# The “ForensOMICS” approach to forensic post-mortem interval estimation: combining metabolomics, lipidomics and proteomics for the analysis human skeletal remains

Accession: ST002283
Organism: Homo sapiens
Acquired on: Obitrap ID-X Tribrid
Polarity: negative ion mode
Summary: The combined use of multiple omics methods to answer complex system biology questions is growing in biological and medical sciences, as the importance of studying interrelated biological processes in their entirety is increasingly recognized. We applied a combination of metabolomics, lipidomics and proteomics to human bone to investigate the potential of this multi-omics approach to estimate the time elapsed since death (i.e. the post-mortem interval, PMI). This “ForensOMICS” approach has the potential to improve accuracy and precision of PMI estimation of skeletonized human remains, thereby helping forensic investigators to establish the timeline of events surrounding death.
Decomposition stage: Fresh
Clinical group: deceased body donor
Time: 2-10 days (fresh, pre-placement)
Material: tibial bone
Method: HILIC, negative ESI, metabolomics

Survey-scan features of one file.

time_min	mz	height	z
9.26	482.331	5.1e4	-
9.26	1091.738	3.7e4	-
9.26	915.696	3.0e4	-
9.27	1127.714	3.1e4	-
9.27	509.349	3.0e4	-
9.28	982.719	1.1e5	-
9.28	677.581	7.5e4	1
9.28	1043.729	6.2e4	-
9.28	726.384	6.2e4	-
9.28	1113.735	5.5e4	1
9.28	1088.724	3.9e4	-
9.28	1049.785	3.5e4	-
9.29	1059.727	9.9e4	1
9.29	648.368	6.1e4	-
9.29	697.615	5.8e4	-
9.29	784.610	5.1e4	-
9.29	700.606	4.4e4	-
9.29	726.520	3.7e4	-
9.29	917.660	3.4e4	-
9.29	772.374	3.1e4	1
9.29	863.658	3.1e4	-
9.30	956.719	7.5e4	-
9.30	883.597	3.0e4	-
9.31	729.612	1.3e5	1
9.31	644.594	8.0e4	1
9.32	826.579	3.6e4	1
9.33	670.596	8.5e4	1
9.33	820.558	4.4e4	-
9.33	780.640	3.3e4	-
9.35	975.628	1.4e5	1
9.35	1003.773	1.3e5	-
9.35	835.645	9.5e4	1
9.35	703.596	7.8e4	1
9.35	785.648	7.7e4	-
9.35	1020.774	7.3e4	-
9.35	903.630	6.2e4	-
9.35	943.675	6.1e4	1
9.35	852.661	5.1e4	-
9.35	1117.619	4.2e4	-
9.35	779.637	3.9e4	-
9.35	959.652	3.9e4	1
9.35	841.630	3.3e4	-
9.35	631.345	3.2e4	-
9.35	830.535	2.9e4	-
9.36	1002.763	1.3e5	-
9.36	1049.633	6.4e4	1
9.36	618.578	4.8e4	-
9.36	971.619	3.8e4	-
9.37	1043.616	6.3e4	-
9.37	1034.733	4.1e4	-
9.37	1111.603	4.1e4	-
9.37	1069.744	3.7e4	-
9.37	794.545	3.5e4	-
9.38	716.618	3.9e4	-
9.38	838.648	2.9e4	-
9.39	881.665	8.3e4	1
9.40	606.321	3.9e4	-
9.41	786.648	5.9e4	-
9.41	492.896	5.7e4	-
9.41	875.682	3.4e4	1
9.42	868.644	8.3e4	1
9.42	712.835	4.8e4	-
9.42	811.627	3.9e4	1
9.42	764.453	3.4e4	-
9.42	379.920	3.1e4	-
9.42	756.633	3.0e4	-
9.43	830.668	4.5e4	-
9.43	560.883	3.9e4	-
9.43	566.833	3.5e4	-
9.43	720.407	3.2e4	-
9.44	436.875	7.8e4	-
9.44	650.366	3.6e4	-
9.44	578.866	3.1e4	-
9.45	867.642	1.0e5	-
9.45	1026.765	9.9e4	-
9.45	1019.769	9.8e4	-
9.45	520.908	9.2e4	-
9.45	980.724	8.8e4	-
9.45	650.865	7.5e4	-
9.45	374.905	6.5e4	-
9.45	572.849	5.1e4	-
9.45	498.913	5.1e4	-
9.45	510.879	5.0e4	-
9.45	370.885	3.7e4	-
9.45	896.676	3.7e4	-
9.45	907.682	3.6e4	1
9.45	773.376	3.1e4	-
9.46	696.612	4.2e4	-
9.46	963.748	3.0e4	-
9.46	706.818	3.0e4	-
9.46	508.874	1.2e5	-
9.46	508.347	7.0e4	-
9.46	442.892	6.4e4	-
9.46	1044.773	5.0e4	-
9.47	452.920	1.5e5	-
9.47	582.878	1.1e5	-
9.47	504.862	7.5e4	-
9.47	667.604	7.4e4	-
9.47	412.121	6.2e4	-
9.47	430.926	5.7e4	-
9.47	588.895	5.7e4	-
9.47	762.454	5.3e4	-
9.47	1075.758	4.9e4	1
9.47	1067.731	4.2e4	1
9.47	718.852	4.0e4	-
9.47	637.321	3.8e4	-
9.47	464.876	3.8e4	-
9.47	1012.768	3.7e4	1
9.47	430.858	3.6e4	-
9.47	969.695	3.3e4	-
9.47	394.890	3.0e4	-
9.47	370.242	2.9e4	-
9.49	576.861	1.1e5	-
9.49	368.888	1.1e5	-
9.49	644.848	7.5e4	-
9.49	919.596	5.6e4	1
9.49	675.388	4.0e4	-
9.49	653.589	3.4e4	-
9.49	498.845	3.2e4	-
9.50	1043.771	1.1e5	-
9.50	740.637	7.4e4	1
9.50	483.326	7.0e4	1
9.50	877.551	6.6e4	1
9.50	723.611	4.0e4	-
9.50	1045.785	3.9e4	-
9.50	715.413	3.8e4	-
9.50	640.836	3.4e4	-
9.50	833.450	3.3e4	-
9.50	751.499	3.2e4	-
9.50	752.409	3.2e4	-
9.50	819.668	3.2e4	-
9.50	638.831	3.1e4	-
9.50	730.610	2.9e4	-
9.51	874.696	9.3e4	1
9.51	713.413	8.9e4	-
9.51	630.557	5.6e4	-
9.51	809.623	4.3e4	-
9.51	824.607	4.2e4	-
9.51	939.748	4.0e4	-
9.51	727.617	3.9e4	-
9.51	491.315	3.2e4	-
9.52	1008.710	1.1e5	1
9.52	1154.710	7.6e4	1
9.52	778.614	5.6e4	-
9.52	1010.775	4.2e4	-
9.52	1148.696	3.6e4	1
9.52	1076.695	3.3e4	1
9.52	628.870	2.9e4	-
9.52	920.676	1.0e5	-
9.54	965.763	1.3e5	1
9.54	832.642	6.3e4	-
9.54	674.583	6.0e4	-
9.54	749.628	5.4e4	1
9.54	910.656	5.2e4	-
9.54	627.557	4.9e4	-
9.54	1059.767	3.2e4	-
9.54	780.823	3.0e4	-
9.55	919.672	1.3e5	-
9.55	983.750	9.5e4	-
9.55	693.620	8.0e4	-
9.55	662.606	6.5e4	1
9.55	698.583	3.5e4	-
9.56	746.589	8.8e4	1
9.56	847.685	8.7e4	1
9.56	792.578	8.6e4	1
9.56	708.612	8.2e4	1
9.56	1063.758	4.5e4	1
9.56	683.503	3.2e4	-
9.57	695.591	1.2e5	1
9.58	986.749	3.5e4	-
9.59	636.591	3.9e4	-
9.59	672.571	3.6e4	-
9.60	682.595	1.2e5	1
9.61	767.571	4.8e4	-
9.61	869.668	3.9e4	-
9.62	720.572	1.1e5	1
9.62	704.617	1.1e5	1
9.62	714.415	6.1e4	-
9.62	1193.604	4.6e4	-
9.62	759.612	3.8e4	-
9.62	690.391	3.3e4	-
9.63	719.565	7.7e4	-
9.63	997.778	7.5e4	-
9.63	1021.787	6.6e4	-
9.63	714.623	4.6e4	1
9.63	1047.600	3.1e4	-
9.63	739.534	2.9e4	-
9.64	1125.618	1.1e5	1
9.64	876.676	7.8e4	-
9.64	1042.656	3.5e4	-
9.64	1007.617	3.4e4	1
9.64	694.537	3.4e4	-
9.64	1055.619	3.2e4	-
9.65	973.665	1.5e5	1
9.65	911.652	7.3e4	1
9.65	730.524	5.8e4	1
9.65	986.635	5.4e4	1
9.65	819.669	4.0e4	-
9.65	943.648	3.9e4	-
9.65	979.616	3.8e4	-
9.65	971.758	3.3e4	-
9.66	872.679	1.2e5	1
9.66	1131.636	6.8e4	1
9.66	930.613	5.8e4	-
9.66	944.659	5.7e4	-
9.66	839.658	4.4e4	1
9.66	1194.609	3.1e4	-
9.67	852.603	5.5e4	-
9.67	1041.652	5.2e4	-
9.67	866.861	5.2e4	1
9.68	985.633	8.6e4	-
9.68	1047.764	5.6e4	1
9.69	1053.619	4.8e4	-
9.70	674.607	1.5e5	1
9.70	845.633	4.2e4	-
9.70	687.428	3.0e4	-
9.71	771.636	8.8e4	1
9.72	1006.739	4.5e4	-
9.73	939.718	5.7e4	-
9.73	1022.791	4.8e4	-
9.73	957.642	3.9e4	-
9.74	803.589	3.6e4	-
9.75	808.623	1.5e5	-
9.75	648.591	1.4e5	1
9.75	728.638	1.4e5	1
9.75	1027.775	1.3e5	-
9.75	1005.792	9.3e4	1
9.75	917.704	9.2e4	1
9.75	966.726	8.7e4	-
9.75	1004.779	7.1e4	-
9.75	588.895	6.2e4	-
9.75	657.520	5.7e4	1
9.75	823.614	5.6e4	1
9.75	446.261	5.3e4	-
9.75	572.849	5.0e4	-
9.75	718.610	4.5e4	-
9.75	638.831	4.3e4	-
9.75	1064.761	3.6e4	-
9.75	909.679	3.5e4	-
9.75	377.299	3.3e4	-
9.75	370.242	3.0e4	-
9.75	684.540	3.0e4	1
9.75	921.597	3.0e4	-
9.76	582.878	1.3e5	-
9.76	576.861	1.2e5	-
9.76	759.521	1.0e5	-
9.76	1017.751	9.9e4	-
9.76	925.727	8.6e4	-
9.76	840.563	8.1e4	-
9.76	711.556	6.9e4	1
9.76	442.891	6.0e4	-
9.76	801.585	4.5e4	-
9.76	560.884	4.4e4	-
9.76	682.512	4.1e4	-
9.76	712.836	3.9e4	-
9.76	578.865	3.3e4	-
9.76	910.680	3.3e4	-
9.76	421.279	3.2e4	-
9.77	644.848	7.7e4	-
9.77	867.632	5.9e4	-
9.78	1032.751	4.3e4	-
9.78	745.629	3.0e4	-
9.79	754.653	1.0e5	1
9.79	1019.765	7.4e4	1
9.79	394.261	6.5e4	-
9.79	744.625	3.7e4	-
9.79	498.913	3.6e4	-
9.79	411.268	3.4e4	-
9.80	943.721	1.0e5	1
9.80	983.768	8.1e4	-
9.80	681.505	7.8e4	-
9.80	920.597	6.5e4	-
9.80	926.732	6.2e4	-
9.80	891.686	3.5e4	-
9.80	634.820	3.2e4	-
9.80	649.370	3.2e4	-
9.80	473.253	3.0e4	-
9.80	566.832	2.9e4	-
9.80	983.739	7.4e4	-
9.80	640.836	3.4e4	-
9.80	637.322	3.3e4	-
9.81	504.862	6.0e4	-
9.81	1078.776	3.3e4	-
9.82	992.657	3.9e4	1
9.82	875.709	3.9e4	-
9.83	520.908	8.2e4	-
9.83	650.865	6.7e4	-
9.83	654.602	6.0e4	1
9.83	724.643	5.4e4	1
9.83	790.599	3.8e4	-
9.83	825.584	3.2e4	-
9.85	786.625	1.6e5	1
9.85	828.591	1.3e5	-
9.85	841.563	6.4e4	1
9.85	628.871	3.0e4	-
9.86	979.719	1.4e5	-
9.86	758.594	1.2e5	1
9.86	705.594	9.0e4	1
9.86	693.691	8.8e4	-
9.86	726.538	8.3e4	1
9.86	940.793	7.5e4	1
9.86	804.600	7.4e4	-
9.86	736.642	6.7e4	1
9.86	690.602	6.0e4	1
9.86	800.642	6.0e4	-
9.86	810.602	5.2e4	-
9.86	818.562	5.2e4	-
9.86	717.565	3.5e4	-
9.86	1003.653	3.1e4	-
9.86	1120.884	3.1e4	-
9.87	750.575	1.0e5	1
9.87	972.659	7.7e4	-
9.87	1028.779	7.2e4	1
9.87	664.587	4.8e4	-
9.87	653.617	4.7e4	-
9.87	744.580	4.0e4	-
9.88	829.595	5.4e4	-
9.88	692.389	4.7e4	-
9.89	640.578	1.3e5	1
9.89	733.581	1.0e5	-
9.89	687.492	6.1e4	-
9.89	679.579	5.8e4	-
9.89	708.605	5.5e4	-
9.89	1012.792	5.5e4	-
9.89	697.798	5.3e4	-
9.89	1030.795	3.6e4	-
9.89	792.544	3.3e4	-
9.90	796.558	1.2e5	1
9.90	728.638	1.1e5	1
9.90	696.611	6.3e4	1
9.90	700.521	5.8e4	1
9.90	724.559	5.5e4	1
9.90	718.852	3.9e4	-
9.90	650.366	3.6e4	-
9.90	520.391	3.1e4	-
9.91	732.579	6.7e4	-
9.91	832.665	6.3e4	-
9.91	1077.775	4.6e4	-
9.92	802.579	9.7e4	1
9.92	661.761	8.5e4	-
9.92	879.696	7.1e4	-
9.92	778.588	4.6e4	-
9.92	869.663	4.3e4	-
9.92	672.511	4.2e4	-
9.92	884.601	4.1e4	-
9.92	666.388	3.9e4	-
9.92	662.754	3.9e4	-
9.92	784.587	3.6e4	-
9.92	680.583	3.3e4	-
9.92	945.646	3.1e4	-
9.93	1045.698	7.4e4	-
9.93	880.696	7.1e4	1
9.93	914.778	4.8e4	-
9.93	941.692	3.7e4	-
9.94	1103.790	4.3e4	1
9.96	909.733	4.9e4	1
9.97	698.627	1.1e5	1
9.97	942.693	3.3e4	-
9.99	1005.731	6.9e4	-
10.00	858.699	3.0e4	-
10.01	693.537	6.7e4	-
10.01	1046.700	4.6e4	-
10.02	967.777	6.6e4	1
10.02	1071.714	4.2e4	-
10.02	1009.695	3.9e4	-
10.04	1025.722	6.1e4	1
10.04	1006.734	4.8e4	-
10.05	768.669	3.6e4	1
10.05	983.681	3.0e4	-
10.06	1007.750	1.2e5	-
10.06	957.644	4.5e4	-
10.07	684.603	8.6e4	1
10.07	951.713	6.4e4	-
10.07	1015.692	3.9e4	-
10.07	491.400	3.1e4	-
10.07	1046.771	3.1e4	1
10.07	1023.805	3.1e4	1
10.08	1072.716	3.4e4	-
10.10	870.701	3.0e4	-
10.11	658.589	9.0e4	1
10.11	738.659	8.7e4	1
10.12	690.638	5.8e4	1
10.14	702.614	5.8e4	1
10.15	696.604	8.1e4	-
10.16	915.726	8.9e4	1
10.17	1007.808	3.3e4	1
10.17	654.594	3.1e4	-
10.18	700.599	9.5e4	1
10.18	981.790	5.8e4	1
10.18	777.589	5.3e4	-
10.18	742.654	4.7e4	1
10.18	477.341	3.4e4	-
10.18	634.820	3.2e4	-
10.18	965.738	3.2e4	-
10.18	778.617	3.1e4	-
10.19	719.628	6.8e4	1
10.19	774.624	4.8e4	1
10.19	758.462	3.6e4	-
10.20	644.848	8.0e4	-
10.20	634.611	5.3e4	1
